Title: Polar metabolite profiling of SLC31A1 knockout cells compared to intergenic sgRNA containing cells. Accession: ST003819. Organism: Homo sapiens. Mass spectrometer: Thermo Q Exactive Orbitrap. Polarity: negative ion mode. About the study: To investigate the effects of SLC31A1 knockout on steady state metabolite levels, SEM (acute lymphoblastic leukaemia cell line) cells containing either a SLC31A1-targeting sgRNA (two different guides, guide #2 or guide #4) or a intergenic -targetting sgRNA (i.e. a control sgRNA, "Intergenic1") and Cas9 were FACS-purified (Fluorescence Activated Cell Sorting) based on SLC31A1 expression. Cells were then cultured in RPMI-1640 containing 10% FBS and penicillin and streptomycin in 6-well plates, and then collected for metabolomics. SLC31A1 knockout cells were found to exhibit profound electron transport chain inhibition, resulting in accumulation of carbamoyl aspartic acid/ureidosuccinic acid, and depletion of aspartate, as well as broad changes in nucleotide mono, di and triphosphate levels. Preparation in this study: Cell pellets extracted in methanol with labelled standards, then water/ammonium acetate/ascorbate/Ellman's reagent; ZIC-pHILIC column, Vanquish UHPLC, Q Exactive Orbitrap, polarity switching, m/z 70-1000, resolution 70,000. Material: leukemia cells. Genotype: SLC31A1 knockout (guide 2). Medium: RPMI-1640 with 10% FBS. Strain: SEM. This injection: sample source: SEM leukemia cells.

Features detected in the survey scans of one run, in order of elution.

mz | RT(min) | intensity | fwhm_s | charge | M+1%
108.004 | 12.83 | 9.8e5 | 5 | 1 | 11
122.991 | 12.83 | 3.5e5 | 65 | - | -
289.020 | 12.83 | 1.7e5 | 32 | - | -
209.010 | 12.83 | 9.7e4 | 9 | - | -
410.018 | 12.83 | 8.5e4 | 7 | - | -
151.994 | 12.85 | 1.1e6 | 50 | 1 | 9
154.003 | 12.85 | 5.3e5 | 33 | - | -
138.986 | 12.85 | 4.6e5 | 43 | - | -
275.964 | 12.85 | 1.8e5 | 36 | - | -
154.966 | 12.85 | 1.1e5 | 29 | - | -
385.041 | 12.87 | 6.9e5 | 13 | 1 | 16
297.912 | 12.87 | 2.6e5 | 41 | - | -
239.020 | 12.87 | 1.9e5 | 19 | - | -
394.976 | 12.87 | 1.8e5 | 8 | - | -
124.998 | 12.87 | 1.5e5 | 46 | - | -
325.933 | 12.87 | 1.3e5 | 31 | - | -
247.046 | 12.87 | 1.3e5 | 43 | - | -
205.160 | 12.87 | 8.8e4 | 16 | - | -
408.981 | 12.87 | 8.7e4 | 21 | - | -
477.069 | 12.87 | 8.5e4 | 11 | - | -
110.991 | 12.89 | 1.1e6 | 20 | - | -
139.994 | 12.89 | 5.7e5 | 41 | - | -
108.992 | 12.89 | 5.2e5 | 47 | - | -
226.018 | 12.89 | 2.9e5 | 69 | - | -
259.961 | 12.89 | 2.6e5 | 32 | - | -
126.986 | 12.89 | 1.9e5 | 39 | - | -
201.981 | 12.89 | 1.4e5 | 67 | - | -
328.068 | 12.89 | 1.2e5 | 12 | - | -
283.046 | 12.89 | 1.2e5 | 9 | - | -
161.036 | 12.89 | 9.7e4 | 47 | - | -
445.062 | 12.89 | 9.3e4 | 16 | - | -
197.979 | 12.90 | 1.3e6 | 12 | - | -
418.963 | 12.90 | 2.4e5 | 28 | - | -
396.971 | 12.90 | 1.7e5 | 24 | - | -
277.959 | 12.90 | 1.1e5 | 27 | - | -
198.062 | 12.92 | 6.2e5 | 9 | - | -
154.004 | 12.92 | 6.0e5 | 19 | - | -
219.015 | 12.92 | 4.7e5 | 13 | - | -
154.048 | 12.92 | 2.9e5 | 7 | - | -
201.004 | 12.92 | 2.5e5 | 12 | - | -
154.005 | 12.92 | 2.4e5 | 11 | - | -
343.031 | 12.92 | 2.4e5 | 15 | - | -
421.062 | 12.92 | 1.3e5 | 30 | - | -
387.057 | 12.92 | 1.0e5 | 56 | - | -
440.944 | 12.92 | 1.0e5 | 22 | - | -
333.046 | 12.94 | 2.8e5 | 42 | - | -
357.047 | 12.94 | 2.6e5 | 22 | - | -
154.010 | 12.94 | 1.3e5 | 25 | - | -
298.914 | 12.94 | 1.3e5 | 23 | - | -
175.025 | 12.94 | 1.0e5 | 31 | - | -
153.983 | 12.94 | 1.0e5 | 8 | - | -
307.031 | 12.96 | 4.8e5 | 24 | 1 | 19
198.015 | 12.96 | 1.4e5 | 15 | - | -
120.999 | 12.96 | 8.4e4 | 25 | - | -
153.947 | 12.98 | 2.4e5 | 9 | - | -
235.010 | 13.00 | 1.1e5 | 8 | - | -
313.057 | 13.00 | 1.0e5 | 24 | - | -
124.004 | 13.00 | 9.0e4 | 11 | - | -
521.983 | 13.02 | 9.3e5 | 14 | 1 | 14
233.030 | 13.02 | 2.9e5 | 17 | - | -
270.025 | 13.02 | 9.5e4 | 19 | - | -
136.033 | 13.02 | 8.5e4 | 261 | - | -
543.950 | 13.04 | 5.5e5 | 14 | 1 | 31
201.040 | 13.04 | 2.7e5 | 13 | - | -
271.473 | 13.04 | 1.7e5 | 18 | - | -
442.017 | 13.04 | 9.8e4 | 6 | - | -
74.994 | 13.04 | 8.9e4 | 7 | - | -
295.031 | 13.06 | 3.4e5 | 18 | 1 | 14
112.988 | 13.06 | 1.1e5 | 8 | - | -
279.036 | 13.06 | 9.9e4 | 23 | - | -
428.933 | 13.06 | 8.3e4 | 17 | - | -
512.955 | 13.08 | 1.0e5 | 18 | - | -
130.999 | 13.08 | 8.5e4 | 12 | - | -
305.052 | 13.12 | 1.4e6 | 13 | 1 | 11
363.057 | 13.12 | 2.4e5 | 19 | 1 | 17
200.998 | 13.12 | 8.3e4 | 306 | - | -
391.052 | 13.14 | 3.4e5 | 14 | - | -
216.015 | 13.14 | 3.1e5 | 15 | - | -
309.046 | 13.14 | 2.1e5 | 26 | - | -
209.009 | 13.14 | 1.8e5 | 18 | - | -
165.019 | 13.16 | 4.3e5 | 33 | 1 | 10
265.020 | 13.16 | 1.2e5 | 13 | - | -
381.031 | 13.20 | 4.5e5 | 13 | 1 | 15
236.020 | 13.24 | 8.4e5 | 12 | 1 | 11
353.037 | 13.24 | 2.0e5 | 13 | - | -
247.010 | 13.26 | 5.3e5 | 12 | 1 | 7
331.031 | 13.30 | 1.6e5 | 86 | - | -
329.052 | 13.30 | 1.2e5 | 19 | - | -
134.961 | 13.32 | 8.6e4 | 284 | - | -
263.041 | 13.34 | 3.9e5 | 14 | 1 | 11
227.020 | 13.34 | 2.3e5 | 16 | - | -
148.041 | 13.34 | 1.0e5 | 11 | - | -
313.998 | 13.36 | 3.1e5 | 13 | 1 | 16
125.024 | 13.36 | 2.9e5 | 17 | - | -
197.009 | 13.38 | 4.1e5 | 14 | 1 | 12
151.004 | 13.38 | 3.2e5 | 12 | - | -
217.036 | 13.38 | 2.4e5 | 25 | - | -
240.054 | 13.38 | 9.9e4 | 11 | - | -
155.035 | 13.38 | 9.7e4 | 19 | - | -
198.004 | 13.40 | 4.6e5 | 60 | - | -
203.020 | 13.40 | 2.4e5 | 14 | - | -
243.015 | 13.40 | 1.4e5 | 17 | - | -
321.047 | 13.42 | 2.2e5 | 19 | - | -
315.036 | 13.42 | 1.7e5 | 32 | - | -
255.015 | 13.42 | 1.3e5 | 16 | - | -
137.024 | 13.42 | 1.0e5 | 78 | - | -
171.030 | 13.42 | 9.4e4 | 26 | - | -
239.871 | 13.42 | 8.9e4 | 35 | - | -
231.015 | 13.44 | 7.2e5 | 13 | 1 | 8
230.963 | 13.44 | 1.3e5 | 30 | - | -
242.873 | 13.44 | 1.0e5 | 26 | - | -
159.030 | 13.46 | 7.9e5 | 13 | 1 | 9
257.030 | 13.46 | 3.4e5 | 14 | 1 | 11
189.041 | 13.46 | 3.2e5 | 12 | - | -
240.871 | 13.46 | 1.8e5 | 40 | - | -
277.020 | 13.46 | 1.8e5 | 41 | - | -
215.020 | 13.46 | 1.7e5 | 13 | - | -
237.871 | 13.46 | 1.4e5 | 34 | - | -
238.870 | 13.46 | 1.3e5 | 35 | - | -
234.872 | 13.46 | 1.3e5 | 32 | - | -
261.025 | 13.48 | 5.6e5 | 14 | 1 | 11
236.870 | 13.48 | 8.5e4 | 36 | - | -
375.057 | 13.50 | 3.0e5 | 30 | - | -
213.004 | 13.52 | 5.0e5 | 12 | 1 | 9
169.014 | 13.52 | 2.1e5 | 18 | - | -
231.955 | 13.52 | 1.6e5 | 28 | - | -
204.999 | 13.52 | 1.2e5 | 26 | - | -
138.968 | 13.54 | 2.2e5 | 29 | - | -
219.015 | 13.54 | 1.2e5 | 11 | - | -
299.041 | 13.54 | 8.5e4 | 44 | - | -
185.969 | 13.56 | 2.7e5 | 34 | - | -
393.068 | 13.56 | 1.1e5 | 18 | - | -
252.981 | 13.58 | 2.9e5 | 20 | 1 | 18
350.976 | 13.58 | 1.8e5 | 130 | - | -
336.987 | 13.58 | 9.2e4 | 70 | - | -
247.010 | 13.60 | 5.7e5 | 12 | 1 | 11
201.004 | 13.60 | 9.3e4 | 18 | - | -
347.026 | 13.62 | 1.2e5 | 20 | - | -
145.098 | 13.72 | 1.3e5 | 20 | - | -
373.042 | 13.72 | 1.1e5 | 82 | - | -
334.990 | 13.74 | 2.4e5 | 70 | - | -
193.014 | 13.74 | 1.4e5 | 12 | - | -
231.948 | 13.74 | 1.1e5 | 45 | - | -
327.078 | 13.76 | 1.0e5 | 18 | - | -
367.052 | 13.78 | 5.8e5 | 25 | 1 | 14
215.997 | 13.78 | 5.4e5 | 18 | 1 | 9
161.009 | 13.80 | 3.5e5 | 26 | - | -
284.041 | 13.80 | 2.1e5 | 12 | - | -
342.045 | 13.82 | 6.0e5 | 12 | 1 | 14
110.025 | 13.82 | 3.6e5 | 12 | - | -
153.113 | 13.82 | 3.2e5 | 20 | - | -
285.025 | 13.82 | 9.8e4 | 54 | - | -
172.062 | 13.82 | 8.9e4 | 11 | - | -
216.051 | 13.84 | 2.2e5 | 11 | - | -
364.027 | 13.84 | 2.0e5 | 11 | - | -
424.036 | 13.84 | 2.0e5 | 12 | 1 | 23
196.062 | 13.84 | 1.4e5 | 9 | - | -
361.042 | 13.84 | 1.3e5 | 64 | - | -
386.008 | 13.84 | 9.6e4 | 12 | - | -
271.010 | 13.84 | 9.1e4 | 17 | - | -
502.013 | 13.86 | 1.6e5 | 9 | - | -
159.528 | 13.86 | 1.1e5 | 9 | - | -
112.988 | 13.86 | 9.5e4 | 6 | - | -
127.004 | 13.88 | 2.5e5 | 20 | - | -
145.014 | 13.90 | 3.3e5 | 17 | - | -
301.020 | 13.90 | 1.3e5 | 30 | - | -
220.025 | 13.96 | 3.1e5 | 14 | 1 | 13
319.031 | 13.96 | 2.8e5 | 14 | - | -
139.975 | 13.96 | 1.2e5 | 14 | - | -
351.003 | 13.96 | 8.5e4 | 21 | - | -
258.921 | 13.98 | 2.9e5 | 285 | - | -
112.988 | 14.00 | 2.3e5 | 11 | - | -
283.962 | 14.04 | 3.1e5 | 97 | 2 | 34
396.971 | 14.04 | 1.2e5 | 25 | - | -
157.014 | 14.04 | 1.2e5 | 16 | - | -
257.981 | 14.12 | 3.4e5 | 130 | 1 | 16
312.899 | 14.12 | 8.8e4 | 92 | - | -
370.945 | 14.16 | 1.4e5 | 26 | - | -
196.979 | 14.18 | 1.2e5 | 52 | - | -
311.902 | 14.22 | 1.1e5 | 94 | - | -
292.892 | 14.24 | 7.6e5 | 96 | - | -
239.140 | 14.24 | 1.6e5 | 285 | - | -
310.902 | 14.26 | 5.0e5 | 94 | - | -
169.098 | 14.26 | 1.8e5 | 293 | - | -
235.954 | 14.28 | 9.7e4 | 86 | - | -
235.079 | 14.30 | 1.0e5 | 21 | - | -
174.955 | 14.32 | 4.8e5 | 93 | - | -
155.947 | 14.32 | 3.7e5 | 91 | 1 | 14
127.999 | 14.32 | 1.0e5 | 66 | - | -
173.958 | 14.33 | 7.7e5 | 93 | - | -
131.083 | 14.33 | 6.1e5 | 18 | 1 | 7
233.924 | 14.33 | 3.3e5 | 91 | - | -
138.093 | 14.33 | 2.7e5 | 19 | - | -
195.086 | 14.33 | 2.4e5 | 20 | - | -
156.944 | 14.35 | 2.4e5 | 92 | - | -
178.060 | 14.35 | 1.6e5 | 18 | - | -
183.113 | 14.37 | 1.2e6 | 20 | - | -
313.931 | 14.37 | 1.6e5 | 76 | 1 | 20
205.095 | 14.37 | 1.3e5 | 20 | - | -
174.108 | 14.39 | 1.5e5 | 19 | - | -
